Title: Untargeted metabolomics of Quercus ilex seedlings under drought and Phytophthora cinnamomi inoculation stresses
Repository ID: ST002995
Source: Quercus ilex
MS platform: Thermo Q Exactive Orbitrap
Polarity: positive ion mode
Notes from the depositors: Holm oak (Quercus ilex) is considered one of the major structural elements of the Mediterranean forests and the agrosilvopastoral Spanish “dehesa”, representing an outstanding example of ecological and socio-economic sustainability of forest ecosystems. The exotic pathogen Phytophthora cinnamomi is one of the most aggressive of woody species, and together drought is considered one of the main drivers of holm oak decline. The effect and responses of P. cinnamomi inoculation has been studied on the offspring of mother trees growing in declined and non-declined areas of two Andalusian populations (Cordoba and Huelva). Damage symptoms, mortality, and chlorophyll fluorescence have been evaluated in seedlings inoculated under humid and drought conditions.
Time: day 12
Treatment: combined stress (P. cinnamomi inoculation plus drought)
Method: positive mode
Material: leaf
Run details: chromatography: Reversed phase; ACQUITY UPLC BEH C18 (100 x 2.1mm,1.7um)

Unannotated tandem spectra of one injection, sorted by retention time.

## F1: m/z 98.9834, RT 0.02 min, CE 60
     Mass    I(rel)
===================
   62.963         1
   80.973         2
   98.984       100

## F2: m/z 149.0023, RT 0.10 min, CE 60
     Mass    I(rel)
===================
   55.934        32
   56.942         4
   56.965        20
   60.987         6
   63.002         4
   65.039         7
   71.929         7
   72.937         7
   78.997        30
   84.960       100
   90.948         7
   91.955         4
   97.008        46
  102.970        12
  105.935         5
  106.992        10
  107.950         6
  111.023        35
  119.950         5
  121.029         5
  125.002        19
  139.018         5

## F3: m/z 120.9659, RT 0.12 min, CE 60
     Mass    I(rel)
===================
   56.965        28
   78.997         5
   84.960       100
   88.952         4
   97.008         8
  102.970        12
  111.023         6

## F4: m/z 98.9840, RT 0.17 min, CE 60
     Mass    I(rel)
===================
   62.963         1
   80.973         4
   98.984       100

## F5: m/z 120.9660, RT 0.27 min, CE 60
     Mass    I(rel)
===================
   56.965        24
   78.997         5
   84.960       100
   97.008         9
  102.970        14
  111.023         6

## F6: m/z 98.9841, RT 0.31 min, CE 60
     Mass    I(rel)
===================
   62.963         1
   80.974         4
   98.984       100

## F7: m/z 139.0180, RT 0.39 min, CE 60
     Mass    I(rel)
===================
   56.965         7
   70.980        40
   78.997         4
   84.959        38
   86.992         4
   88.952         4
   88.990       100
   93.021         6
   97.007         5
  102.970         5
  103.006         7
  105.003         4
  107.001        96
  111.023         7
  121.016        52
  125.011        12

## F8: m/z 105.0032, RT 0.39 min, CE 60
     Mass    I(rel)
===================
   68.982        68
   86.993       100
  105.003        50

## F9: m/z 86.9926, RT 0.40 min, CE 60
     Mass    I(rel)
===================
   68.982        69
   86.993       100

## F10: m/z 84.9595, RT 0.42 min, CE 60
     Mass    I(rel)
===================
   56.965       100
   71.952         4
   84.960        74

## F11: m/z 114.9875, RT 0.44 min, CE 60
     Mass    I(rel)
===================
   55.935        40
   62.893        29
   68.895        28
   68.982        39
   70.065        64
   73.040       100
   86.993        80
   98.024        64
  105.004        82

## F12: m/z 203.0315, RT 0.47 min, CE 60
     Mass    I(rel)
===================
   50.113        44
   51.118        47
   61.173        46
   62.621        53
   65.389        49
   70.065       100
   91.155        56
   91.447        77
   97.641        55
  101.180        50

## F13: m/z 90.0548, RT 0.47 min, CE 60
     Mass    I(rel)
===================
   72.081        16
   90.055       100

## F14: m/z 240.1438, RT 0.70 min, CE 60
     Mass    I(rel)
===================
   58.065       100
   84.081        56
   88.953        36
  115.868        36
  118.107        39
  123.068        58
  134.060        75
  142.008        33
  152.071        66
  194.081        77
  213.873        38

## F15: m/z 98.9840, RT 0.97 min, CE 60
     Mass    I(rel)
===================
   62.963         1
   80.973         3
   98.984       100

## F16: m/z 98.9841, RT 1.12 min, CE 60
     Mass    I(rel)
===================
   62.963         1
   80.973         3
   98.984       100

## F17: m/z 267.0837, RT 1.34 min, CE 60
     Mass    I(rel)
===================
   51.901        45
   69.033        51
   72.081        49
   85.028       100
  101.027        44
  165.056        50
  193.104        52

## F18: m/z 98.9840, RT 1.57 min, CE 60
     Mass    I(rel)
===================
   62.963         1
   80.973         4
   98.984       100

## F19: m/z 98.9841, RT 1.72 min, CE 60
     Mass    I(rel)
===================
   62.963         1
   80.973         4
   98.984       100

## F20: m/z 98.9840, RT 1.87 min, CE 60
     Mass    I(rel)
===================
   62.963         1
   80.974         4
   98.984       100

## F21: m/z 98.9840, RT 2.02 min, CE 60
     Mass    I(rel)
===================
   62.963         1
   80.973         3
   98.984       100

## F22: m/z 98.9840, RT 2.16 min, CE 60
     Mass    I(rel)
===================
   62.963         1
   80.973         3
   98.984       100

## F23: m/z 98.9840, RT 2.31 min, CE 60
     Mass    I(rel)
===================
   62.963         1
   80.973         4
   98.984       100

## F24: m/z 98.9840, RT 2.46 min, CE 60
     Mass    I(rel)
===================
   62.963         1
   80.973         4
   98.984       100

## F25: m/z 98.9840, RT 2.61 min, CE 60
     Mass    I(rel)
===================
   62.963         1
   80.973         3
   98.984       100

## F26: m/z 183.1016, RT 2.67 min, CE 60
     Mass    I(rel)
===================
   57.935        30
   58.943        32
   75.945        11
   93.956         4
   98.961         4
  102.956         6
  106.963         5
  114.956         4
  116.972       100
  117.980        77
  126.031         3
  128.987         5
  139.988         3
  143.002         6
  156.974         4
  161.969         9

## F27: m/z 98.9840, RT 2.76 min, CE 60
     Mass    I(rel)
===================
   62.963         1
   80.973         3
   98.984       100

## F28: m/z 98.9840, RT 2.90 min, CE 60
     Mass    I(rel)
===================
   62.963         1
   80.973         3
   98.984       100

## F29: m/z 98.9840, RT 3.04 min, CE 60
     Mass    I(rel)
===================
   62.963         1
   80.974         3
   98.984       100

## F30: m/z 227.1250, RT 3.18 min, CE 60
     Mass    I(rel)
===================
   55.935         5
   69.070         5
   91.053         3
   93.070         4
   96.005         4
   96.081         8
   97.084         5
  114.092         6
  121.065         5
  169.932         4
  227.125       100

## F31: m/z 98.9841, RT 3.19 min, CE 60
     Mass    I(rel)
===================
   62.963         1
   80.973         3
   98.984       100

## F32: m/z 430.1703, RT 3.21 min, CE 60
     Mass    I(rel)
===================
   53.521        46
   56.805        45
   59.398        51
   72.888        50
   89.362        62
   91.449       100
  108.109        63
  144.334        64

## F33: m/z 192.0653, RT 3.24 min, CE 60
     Mass    I(rel)
===================
   51.940         2
   65.038         4
   67.054         2
   79.054         3
   91.054         5
   93.033         2
   93.057         4
   95.049         2
  105.070         2
  106.065         3
  108.081         6
  118.065         6
  122.060         2
  132.959         3
  134.060        22
  136.076         7
  146.060         5
  147.068        13
  162.055         3
  164.070        46
  177.957         2
  192.065       100

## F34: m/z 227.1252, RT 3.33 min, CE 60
     Mass    I(rel)
===================
   67.054         1
   69.070         1
   89.003         1
   90.023         1
   91.054         1
   95.049         3
   96.081         2
  154.814         1
  156.946         1
  167.071         1
  227.125       100

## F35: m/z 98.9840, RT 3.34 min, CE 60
     Mass    I(rel)
===================
   62.963         1
   80.974         3
   98.984       100

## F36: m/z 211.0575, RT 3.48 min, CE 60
     Mass    I(rel)
===================
   67.054         7
   68.054         5
   70.065         7
   79.054         9
   88.044         6
   91.054         7
   93.070         6
   95.049         9
  137.060         9
  152.107        13
  167.070         9
  194.119         8
  211.058       100

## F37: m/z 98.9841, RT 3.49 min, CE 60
     Mass    I(rel)
===================
   62.963         1
   80.973         3
   98.984       100

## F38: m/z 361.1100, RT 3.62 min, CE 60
     Mass    I(rel)
===================
   91.054         3
  147.043         2
  191.055         3
  229.094         2
  301.089         6
  361.109       100

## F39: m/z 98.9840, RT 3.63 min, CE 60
     Mass    I(rel)
===================
   62.963         1
   80.973         3
   98.984       100

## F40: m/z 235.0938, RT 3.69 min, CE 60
     Mass    I(rel)
===================
   55.935        23
   57.070        31
   58.960        21
  231.955        29
  235.096       100

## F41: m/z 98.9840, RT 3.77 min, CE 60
     Mass    I(rel)
===================
   62.963         1
   80.973         4
   98.984       100

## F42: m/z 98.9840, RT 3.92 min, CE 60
     Mass    I(rel)
===================
   62.963         1
   80.973         3
   81.070         1
   98.984       100

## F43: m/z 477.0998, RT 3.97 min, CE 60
     Mass    I(rel)
===================
   55.984         8
  151.154        11
  281.696        10
  338.208        10
  477.100       100

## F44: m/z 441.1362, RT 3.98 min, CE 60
     Mass    I(rel)
===================
   79.018         5
   95.949         2
  123.044         3
  153.018         8
  179.035         4
  268.254         3
  334.245         3
  441.137       100

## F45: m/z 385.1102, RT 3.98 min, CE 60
     Mass    I(rel)
===================
   70.065         4
   86.969         2
  385.108       100

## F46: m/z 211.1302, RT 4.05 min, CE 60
     Mass    I(rel)
===================
   61.908         4
   70.065         4
   85.893         4
   91.054         8
   95.049         9
  105.045         7
  121.946         5
  123.044         8
  137.060         7
  149.060         5
  160.058         5
  167.070        11
  211.130       100

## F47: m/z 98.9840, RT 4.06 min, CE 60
     Mass    I(rel)
===================
   62.963         1
   80.973         3
   81.070         1
   98.984       100

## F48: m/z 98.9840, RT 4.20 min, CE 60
     Mass    I(rel)
===================
   62.963         1
   80.973         3
   81.070         1
   98.984       100

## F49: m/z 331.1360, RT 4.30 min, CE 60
     Mass    I(rel)
===================
   67.055         3
   84.096         3
   91.055         7
   95.050         3
  103.054         5
  105.070         3
  117.950         3
  128.826         3
  130.041         3
  131.050         5
  150.937         4
  164.164         3
  175.092         4
  213.142         4
  237.841         4
  268.237         4
  271.051         4
  312.225         4
  331.136       100

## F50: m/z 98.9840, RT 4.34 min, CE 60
     Mass    I(rel)
===================
   62.963         1
   80.973         3
   81.070         1
   98.984       100

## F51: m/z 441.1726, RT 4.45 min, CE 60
     Mass    I(rel)
===================
   70.065         8
  137.061         6
  206.090         5
  303.938         5
  441.173       100

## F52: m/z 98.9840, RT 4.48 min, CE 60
     Mass    I(rel)
===================
   62.963         1
   80.973         3
   81.070         1
   98.984       100

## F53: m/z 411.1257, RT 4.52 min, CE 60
     Mass    I(rel)
===================
   59.205         1
   77.230         1
   79.366         1
   84.045         2
   91.450         6
  110.724         2
  123.044         7
  132.472         1
  324.593         2
  411.125       100

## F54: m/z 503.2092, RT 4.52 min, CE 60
     Mass    I(rel)
===================
   55.910         4
   55.912         3
  374.061         3
  473.199         8
  503.210       100

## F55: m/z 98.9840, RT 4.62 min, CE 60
     Mass    I(rel)
===================
   62.963         1
   80.973         3
   81.070         1
   98.984       100

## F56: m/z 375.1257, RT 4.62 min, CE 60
     Mass    I(rel)
===================
   91.054        23
   93.070        18
  123.044        16
  137.060        32
  158.910        15
  161.815        13
  184.043        14
  211.763        17
  375.122       100

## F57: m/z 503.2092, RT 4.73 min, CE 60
     Mass    I(rel)
===================
   55.910         3
   55.912         4
  326.376         3
  473.203         3
  503.210       100

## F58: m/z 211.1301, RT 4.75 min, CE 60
     Mass    I(rel)
===================
   67.054         5
   69.033         2
   70.065         3
   79.054         6
   81.070         4
   91.054         7
   93.070         3
   95.049         4
  105.045         4
  105.070         4
  108.020         2
  109.101         2
  119.086         3
  121.064         3
  123.044         4
  130.980         3
  133.100         3
  137.060         6
  151.039         5
  167.070         4
  193.086         3
  211.130       100

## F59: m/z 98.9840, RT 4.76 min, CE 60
     Mass    I(rel)
===================
   62.963         1
   80.973         3
   81.070         1
   98.984       100

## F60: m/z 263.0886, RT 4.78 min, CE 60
     Mass    I(rel)
===================
   51.741        22
   53.435        22
   57.235        25
   91.451        32
  100.684        30
  102.511        27
  105.236        35
  135.334        28
  147.811        35
  171.448        33
  263.089       100

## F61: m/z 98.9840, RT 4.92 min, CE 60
     Mass    I(rel)
===================
   62.963         1
   80.973         3
   98.984       100

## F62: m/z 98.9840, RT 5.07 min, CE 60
     Mass    I(rel)
===================
   62.963         1
   80.973         3
   98.984       100

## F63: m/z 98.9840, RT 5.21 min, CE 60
     Mass    I(rel)
===================
   62.963         1
   80.973         3
   98.984       100
